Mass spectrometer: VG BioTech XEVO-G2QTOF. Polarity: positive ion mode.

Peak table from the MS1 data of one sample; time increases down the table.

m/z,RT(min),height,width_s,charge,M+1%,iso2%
156.994,12.82,3.0e2,1,-,-,-
146.976,12.82,5.6e2,2,-,-,-
200.988,12.82,4.7e2,0,-,-,-
159.959,12.82,4.5e2,1,-,-,-
108.961,12.82,3.0e2,1,-,-,-
148.471,12.83,4.4e2,2,-,-,-
140.962,12.83,3.0e2,1,-,-,-
299.920,12.83,3.0e2,1,-,-,-
117.938,12.83,2.8e2,1,-,-,-
304.884,12.83,4.2e2,1,-,-,-
138.969,12.83,3.7e2,1,-,-,-
170.473,12.83,3.6e2,1,-,-,-
259.896,12.83,3.4e2,1,-,-,-
153.011,12.83,3.4e2,4,-,-,-
144.988,12.83,3.2e2,1,-,-,-
183.993,12.83,5.4e2,2,-,-,-
127.458,12.83,3.5e2,2,-,-,-
172.980,12.83,3.5e2,1,-,-,-
156.989,12.83,3.1e2,1,-,-,-
184.960,12.84,4.4e2,1,-,-,-
160.966,12.84,3.1e2,2,-,-,-
276.895,12.84,2.7e2,2,-,-,-
168.482,12.84,3.6e2,2,-,-,-
155.971,12.84,3.5e2,0,-,-,-
114.968,12.84,3.1e2,0,-,-,-
148.974,12.84,2.7e2,2,-,-,-
112.957,12.84,4.6e2,1,-,-,-
341.916,12.84,3.1e2,1,-,-,-
156.992,12.84,2.9e2,1,-,-,-
304.891,12.85,5.8e2,1,-,-,-
138.995,12.85,4.6e2,5,-,-,-
328.899,12.85,4.3e2,1,-,-,-
111.985,12.85,4.2e2,4,-,-,-
115.965,12.85,3.0e2,1,-,-,-
183.963,12.85,5.5e2,2,-,-,-
301.890,12.85,4.0e2,1,-,-,-
301.896,12.85,5.6e2,1,-,-,-
149.962,12.85,3.0e2,1,-,-,-
276.899,12.85,2.8e2,1,-,-,-
153.981,12.85,5.9e2,2,-,-,-
246.863,12.86,2.9e2,1,-,-,-
167.998,12.86,3.5e2,1,-,-,-
303.881,12.86,4.9e2,1,-,-,-
130.007,12.86,4.7e2,3,-,-,-
271.894,12.86,3.5e2,1,-,-,-
114.970,12.86,2.9e2,1,-,-,-
512.822,12.86,2.7e2,0,-,-,-
117.935,12.86,4.8e2,3,-,-,-
155.993,12.86,4.6e2,1,-,-,-
224.990,12.86,4.0e2,2,-,-,-
299.913,12.86,3.6e2,2,-,-,-
145.984,12.86,3.0e2,1,-,-,-
227.985,12.87,2.8e2,2,-,-,-
138.998,12.87,3.8e2,1,-,-,-
187.961,12.87,3.4e2,1,-,-,-
258.861,12.87,2.7e2,2,-,-,-
174.955,12.87,5.9e2,1,-,-,-
185.987,12.87,2.9e2,1,-,-,-
131.930,12.88,6.0e2,1,-,-,-
112.959,12.88,3.1e2,1,-,-,-
168.487,12.88,2.7e2,1,-,-,-
139.964,12.88,6.3e2,4,-,-,-
144.985,12.88,3.2e2,1,-,-,-
152.993,12.88,3.1e2,3,-,-,-
148.973,12.88,2.9e2,1,-,-,-
294.863,12.88,4.5e2,1,-,-,-
155.988,12.88,3.0e2,1,-,-,-
133.925,12.88,2.9e2,1,-,-,-
236.939,12.88,2.7e2,1,-,-,-
146.972,12.88,4.3e2,2,-,-,-
293.854,12.88,2.9e2,1,-,-,-
153.987,12.88,4.1e2,1,-,-,-
145.987,12.88,2.6e2,2,-,-,-
320.870,12.89,4.0e2,1,-,-,-
146.980,12.89,3.7e2,2,-,-,-
155.995,12.89,3.5e2,1,-,-,-
176.956,12.89,3.6e2,1,-,-,-
203.972,12.89,5.7e2,2,-,-,-
316.899,12.89,2.8e2,1,-,-,-
176.962,12.89,6.0e2,1,-,-,-
184.961,12.89,3.7e2,1,-,-,-
270.887,12.89,2.7e2,0,-,-,-
217.986,12.89,5.3e2,1,-,-,-
144.981,12.89,3.8e2,1,-,-,-
197.981,12.89,3.7e2,1,-,-,-
529.813,12.89,3.1e2,1,-,-,-
160.948,12.89,2.8e2,1,-,-,-
512.822,12.90,5.4e2,2,-,-,-
320.874,12.90,5.0e2,1,-,-,-
112.956,12.90,4.4e2,2,-,-,-
128.969,12.90,2.7e2,2,-,-,-
203.968,12.90,4.6e2,1,-,-,-
197.991,12.90,2.7e2,1,-,-,-
301.894,12.90,2.7e2,1,-,-,-
241.886,12.90,5.0e2,1,-,-,-
111.984,12.90,4.6e2,2,-,-,-
111.969,12.90,3.2e2,1,-,-,-
144.984,12.90,2.8e2,1,-,-,-
303.884,12.90,6.1e2,4,-,-,-
148.472,12.91,4.3e2,2,-,-,-
178.993,12.91,3.1e2,1,-,-,-
156.990,12.91,3.0e2,3,-,-,-
146.977,12.91,4.7e2,1,-,-,-
200.994,12.91,6.1e2,1,-,-,-
299.912,12.91,5.2e2,3,-,-,-
408.795,12.91,3.3e2,1,-,-,-
206.436,12.91,4.0e2,1,2,33,-
187.960,12.91,3.9e2,2,-,-,-
127.458,12.91,3.2e2,2,-,-,-
170.470,12.92,4.5e2,1,-,-,-
186.979,12.92,3.6e2,1,-,-,-
128.972,12.92,3.3e2,4,-,-,-
108.961,12.92,3.0e2,1,-,-,-
146.973,12.92,6.2e2,1,-,-,-
165.984,12.92,2.8e2,1,-,-,-
276.894,12.92,3.8e2,3,-,-,-
138.995,12.92,3.9e2,2,-,-,-
111.521,12.93,4.9e2,1,-,-,-
108.961,12.93,3.0e2,1,-,-,-
408.789,12.93,2.9e2,1,-,-,-
299.912,12.93,4.5e2,1,-,-,-
172.954,12.93,3.2e2,1,-,-,-
176.972,12.94,4.4e2,1,-,-,-
300.894,12.94,2.8e2,1,-,-,-
114.966,12.94,3.7e2,2,-,-,-
184.965,12.94,2.8e2,1,-,-,-
246.864,12.94,5.1e2,2,-,-,-
259.891,12.94,3.8e2,1,-,-,-
155.989,12.94,3.1e2,1,-,-,-
241.883,12.95,3.6e2,1,-,-,-
152.995,12.95,3.5e2,2,-,-,-
127.457,12.95,3.2e2,1,-,-,-
201.003,12.95,4.4e2,1,-,-,-
111.969,12.95,3.5e2,3,-,-,-
195.998,12.95,2.8e2,1,-,-,-
285.893,12.95,2.7e2,3,-,-,-
111.524,12.95,3.8e2,1,-,-,-
125.964,12.95,3.6e2,1,-,-,-
156.990,12.95,3.2e2,1,-,-,-
140.998,12.95,2.9e2,2,-,-,-
276.896,12.96,3.6e2,3,-,-,-
142.964,12.96,4.8e2,1,-,-,-
246.868,12.96,3.9e2,1,-,-,-
140.995,12.96,3.5e2,2,-,-,-
206.434,12.96,3.3e2,2,-,-,-
130.007,12.96,3.2e2,2,-,-,-
146.971,12.96,3.0e2,2,-,-,-
139.991,12.97,3.7e2,1,-,-,-
143.960,12.97,4.8e2,5,-,-,-
158.004,12.97,4.6e2,3,-,-,-
200.975,12.97,3.1e2,1,-,-,-
187.956,12.97,2.9e2,1,-,-,-
186.981,12.97,4.6e2,1,-,-,-
275.893,12.97,2.9e2,1,-,-,-
184.965,12.97,2.7e2,2,-,-,-
304.894,12.98,3.2e2,1,-,-,-
176.974,12.98,3.4e2,1,-,-,-
170.470,12.98,2.7e2,1,-,-,-
304.886,12.98,3.4e2,1,-,-,-
300.897,12.98,3.0e2,1,-,-,-
114.968,12.98,4.8e2,2,-,-,-
115.963,12.98,2.9e2,1,-,-,-
125.963,12.98,2.8e2,1,-,-,-
148.471,12.98,2.7e2,1,-,-,-
275.889,12.99,3.4e2,1,-,-,-
223.991,12.99,4.1e2,1,-,-,-
117.936,12.99,3.1e2,2,-,-,-
131.968,12.99,2.9e2,2,-,-,-
158.001,12.99,3.4e2,3,-,-,-
149.955,13.00,4.5e2,1,-,-,-
176.971,13.00,3.8e2,4,-,-,-
139.989,13.00,3.0e2,2,-,-,-
137.963,13.00,3.8e2,1,-,-,-
246.860,13.00,2.9e2,2,-,-,-
246.867,13.01,3.4e2,1,-,-,-
276.898,13.01,3.1e2,2,-,-,-
154.967,13.01,6.4e2,3,-,-,-
158.004,13.01,3.6e2,1,-,-,-
186.984,13.01,3.3e2,1,-,-,-
275.885,13.01,3.0e2,1,-,-,-
176.975,13.01,3.9e2,1,-,-,-
304.894,13.01,2.9e2,1,-,-,-
299.914,13.01,3.0e2,1,-,-,-
195.995,13.02,4.9e2,1,-,-,-
200.999,13.02,4.8e2,1,-,-,-
275.890,13.03,3.7e2,1,-,-,-
149.957,13.03,3.3e2,1,-,-,-
182.962,13.04,6.4e2,4,-,-,-
184.989,13.04,5.8e2,1,-,-,-
111.522,13.04,2.8e2,2,-,-,-
143.959,13.04,4.5e2,2,-,-,-
303.884,13.05,3.4e2,2,-,-,-
176.969,13.05,3.3e2,1,-,-,-
137.986,13.05,5.0e2,1,-,-,-
287.887,13.05,5.0e2,1,-,-,-
200.992,13.05,2.8e2,1,-,-,-
111.969,13.06,4.1e2,1,-,-,-
156.964,13.06,5.1e2,2,-,-,-
112.016,13.06,5.0e2,1,-,-,-
142.959,13.07,3.9e2,2,-,-,-
200.997,13.07,3.0e2,2,-,-,-
195.995,13.07,2.9e2,3,-,-,-
110.519,13.07,4.9e2,1,-,-,-
156.967,13.08,6.5e2,1,-,-,-
143.960,13.08,3.0e2,2,-,-,-
236.939,13.08,2.7e2,1,-,-,-
182.960,13.08,5.7e2,3,-,-,-
258.887,13.08,5.4e2,2,-,-,-
193.932,13.09,3.1e2,0,-,-,-
171.150,13.09,2.7e2,1,-,-,-
154.966,13.10,3.0e2,1,-,-,-
139.966,13.10,3.7e2,1,1,17,-
193.928,13.11,2.7e2,2,-,-,-
180.991,13.11,2.8e2,2,-,-,-
186.983,13.11,2.9e2,1,1,20,-
114.966,13.11,2.9e2,2,-,-,-
171.994,13.12,5.1e2,2,-,-,-
154.968,13.12,5.7e2,3,-,-,-
241.885,13.12,2.7e2,1,-,-,-
258.887,13.12,6.4e2,2,-,-,-
236.940,13.12,3.4e2,2,-,-,-
126.972,13.12,4.1e2,1,-,-,-
184.985,13.13,4.7e2,7,-,-,-
145.931,13.13,3.4e2,1,-,-,-
109.022,13.13,2.6e2,1,-,-,-
287.889,13.13,3.5e2,2,-,-,-
143.959,13.14,4.0e2,3,-,-,-
186.978,13.14,3.0e2,1,-,-,-
182.963,13.15,5.8e2,3,-,-,-
110.521,13.15,5.4e2,0,-,-,-
139.963,13.16,5.2e2,3,-,-,-
287.893,13.16,2.9e2,2,-,-,-
154.967,13.16,4.7e2,1,-,-,-
114.968,13.16,3.2e2,1,-,-,-
186.983,13.16,2.7e2,0,-,-,-
171.998,13.17,2.8e2,1,-,-,-
258.889,13.17,3.5e2,2,-,-,-
241.884,13.17,2.8e2,1,-,-,-
184.987,13.18,4.5e2,1,-,-,-
145.932,13.19,3.6e2,1,-,-,-
142.960,13.20,4.5e2,1,-,-,-
158.003,13.20,5.4e2,4,-,-,-
199.990,13.20,3.1e2,1,-,-,-
145.929,13.21,3.6e2,2,1,17,-
110.520,13.21,3.9e2,1,-,-,-
142.963,13.21,3.4e2,1,-,-,-
142.959,13.22,5.4e2,3,-,-,-
111.969,13.22,2.7e2,1,-,-,-
117.935,13.23,2.7e2,2,-,-,-
154.963,13.23,2.7e2,1,-,-,-
171.991,13.23,4.0e2,0,-,-,-
182.962,13.24,4.3e2,5,1,23,-
184.985,13.24,4.0e2,2,-,-,-
176.973,13.24,3.0e2,1,-,-,-
128.953,13.24,3.9e2,1,-,-,-
187.959,13.25,3.0e2,0,-,-,-
139.961,13.25,3.3e2,1,-,-,-
199.987,13.26,2.7e2,1,-,-,-
154.965,13.26,2.7e2,3,-,-,-
143.959,13.26,3.9e2,2,-,-,-
176.972,13.26,3.2e2,3,-,-,-
154.989,13.27,3.4e2,5,-,-,-
193.926,13.29,3.0e2,2,-,-,-
112.016,13.29,2.8e2,1,-,-,-
118.942,13.29,2.8e2,1,-,-,-
128.951,13.30,5.8e2,6,-,-,-
258.884,13.30,3.0e2,1,-,-,-
258.886,13.31,2.6e2,1,-,-,-
135.946,13.31,3.9e2,1,-,-,-
142.961,13.31,4.7e2,5,-,-,-
112.018,13.32,2.7e2,1,-,-,-
154.968,13.34,2.9e2,1,-,-,-
201.000,13.34,3.0e2,1,-,-,-
135.946,13.34,2.8e2,1,-,-,-
145.929,13.35,2.8e2,1,-,-,-
184.986,13.36,3.0e2,1,-,-,-
118.942,13.37,3.5e2,2,-,-,-
135.944,13.37,4.2e2,2,-,-,-
176.971,13.37,3.0e2,4,-,-,-
111.019,13.37,3.7e2,1,-,-,-
145.926,13.38,2.9e2,1,-,-,-
199.988,13.38,2.8e2,0,-,-,-
184.984,13.38,4.4e2,1,-,-,-
142.958,13.38,3.4e2,1,-,-,-
158.000,13.38,3.1e2,2,-,-,-
130.963,13.38,4.2e2,1,-,-,-
110.020,13.39,4.7e2,1,-,-,-
154.990,13.40,3.3e2,3,-,-,-
130.965,13.40,4.3e2,1,-,-,-
182.961,13.41,2.9e2,1,-,-,-
128.951,13.41,6.0e2,1,-,-,-
118.943,13.41,3.8e2,2,-,-,-
163.939,13.41,3.0e2,2,-,-,-
193.932,13.42,3.1e2,1,-,-,-
154.968,13.43,2.9e2,1,-,-,-
184.986,13.44,3.2e2,3,-,-,-
145.933,13.44,2.7e2,1,-,-,-
135.946,13.44,4.0e2,3,-,-,-
142.960,13.44,4.0e2,1,-,-,-
145.929,13.45,4.1e2,1,-,-,-
110.019,13.45,3.8e2,1,-,-,-
182.962,13.47,4.0e2,2,-,-,-
111.021,13.47,2.9e2,1,-,-,-
118.943,13.47,6.3e2,4,1,14,-
142.962,13.47,3.8e2,2,-,-,-
143.959,13.49,5.1e2,6,-,-,-
163.942,13.49,3.8e2,1,-,-,-
135.944,13.51,4.6e2,1,-,-,-
163.941,13.52,3.3e2,1,-,-,-
139.963,13.52,4.4e2,2,-,-,-
130.967,13.53,6.2e2,2,-,-,-
159.973,13.54,6.0e2,1,-,-,-
142.962,13.54,4.1e2,1,-,-,-
142.958,13.55,3.2e2,1,-,-,-
182.964,13.55,2.9e2,3,-,-,-
163.941,13.56,3.6e2,2,-,-,-
176.972,13.56,2.7e2,2,-,-,-
143.956,13.57,3.5e2,0,-,-,-
182.960,13.57,3.5e2,1,-,-,-
173.001,13.57,3.1e2,1,-,-,-
145.930,13.57,2.9e2,1,-,-,-
135.943,13.58,2.8e2,1,-,-,-
142.962,13.62,3.2e2,2,-,-,-
176.971,13.62,2.8e2,1,-,-,-
130.969,13.62,4.3e2,1,-,-,-
128.950,13.64,3.4e2,2,-,-,-
171.146,13.64,3.1e2,0,-,-,-
142.959,13.65,2.7e2,0,-,-,-
118.940,13.66,3.2e2,2,-,-,-
128.950,13.67,2.8e2,2,-,-,-
163.944,13.67,3.9e2,1,-,-,-
117.934,13.67,2.9e2,2,-,-,-
182.986,13.67,4.8e2,8,1,15,-
145.928,13.67,3.1e2,2,-,-,-
139.964,13.68,3.3e2,2,-,-,-
143.960,13.69,5.4e2,2,-,-,-
142.960,13.69,3.2e2,3,-,-,-
135.945,13.70,5.2e2,2,-,-,-
117.935,13.70,3.6e2,1,-,-,-
128.950,13.71,3.7e2,2,-,-,-
139.963,13.72,4.0e2,1,-,-,-
163.940,13.73,3.8e2,3,-,-,-
145.930,13.75,2.7e2,4,-,-,-
130.963,13.77,3.3e2,1,-,-,-
142.960,13.77,2.9e2,1,-,-,-
146.938,13.78,2.8e2,1,-,-,-
182.988,13.79,4.5e2,1,-,-,-
139.962,13.79,3.1e2,1,-,-,-
182.984,13.79,4.8e2,3,-,-,-
143.959,13.79,4.3e2,5,-,-,-
128.950,13.80,3.1e2,2,-,-,-
163.939,13.80,3.4e2,4,-,-,-
145.929,13.80,3.3e2,3,-,-,-
163.943,13.81,2.7e2,1,-,-,-
130.966,13.81,4.6e2,2,-,-,-
182.962,13.81,3.5e2,0,-,-,-
176.973,13.82,3.3e2,2,-,-,-
117.933,13.82,2.8e2,1,-,-,-
142.961,13.83,3.1e2,3,-,-,-
158.004,13.85,2.8e2,2,-,-,-
128.952,13.85,2.6e2,3,-,-,-
135.947,13.86,4.8e2,2,-,-,-
182.988,13.87,3.1e2,1,-,-,-
142.962,13.87,2.8e2,3,-,-,-
176.973,13.88,3.2e2,1,-,-,-
128.950,13.89,4.0e2,1,-,-,-
186.961,13.89,5.5e2,1,-,-,-
135.945,13.89,6.2e2,1,-,-,-
130.968,13.89,3.7e2,1,-,-,-
117.935,13.90,2.8e2,4,-,-,-
143.958,13.90,3.8e2,4,-,-,-
176.973,13.93,2.9e2,5,-,-,-
143.960,13.93,4.4e2,2,-,-,-
139.965,13.94,2.7e2,1,-,-,-
117.934,13.97,2.9e2,2,-,-,-
163.940,13.97,4.3e2,1,-,-,-
145.930,13.98,3.4e2,2,-,-,-
182.988,13.98,3.0e2,1,-,-,-
163.943,14.00,3.2e2,1,-,-,-
182.984,14.00,3.2e2,1,-,-,-
130.966,14.01,4.1e2,2,-,-,-
128.952,14.01,3.0e2,1,-,-,-
145.929,14.02,3.0e2,3,-,-,-
118.943,14.03,4.5e2,3,-,-,-
184.986,14.03,3.0e2,1,-,-,-
182.985,14.03,3.2e2,3,-,-,-
163.941,14.04,4.3e2,1,-,-,-
128.951,14.06,3.0e2,1,-,-,-
176.972,14.06,3.2e2,1,-,-,-
113.964,14.07,4.1e2,3,-,-,-
163.937,14.07,3.8e2,1,-,-,-
161.971,14.08,3.0e2,1,-,-,-
176.976,14.09,3.9e2,1,-,-,-
128.950,14.10,3.2e2,1,-,-,-
117.935,14.10,2.9e2,2,-,-,-
130.965,14.11,3.6e2,1,-,-,-
186.959,14.12,5.2e2,1,-,-,-
186.954,14.13,5.2e2,1,-,-,-
143.959,14.14,3.4e2,2,-,-,-
158.000,14.14,2.7e2,1,-,-,-
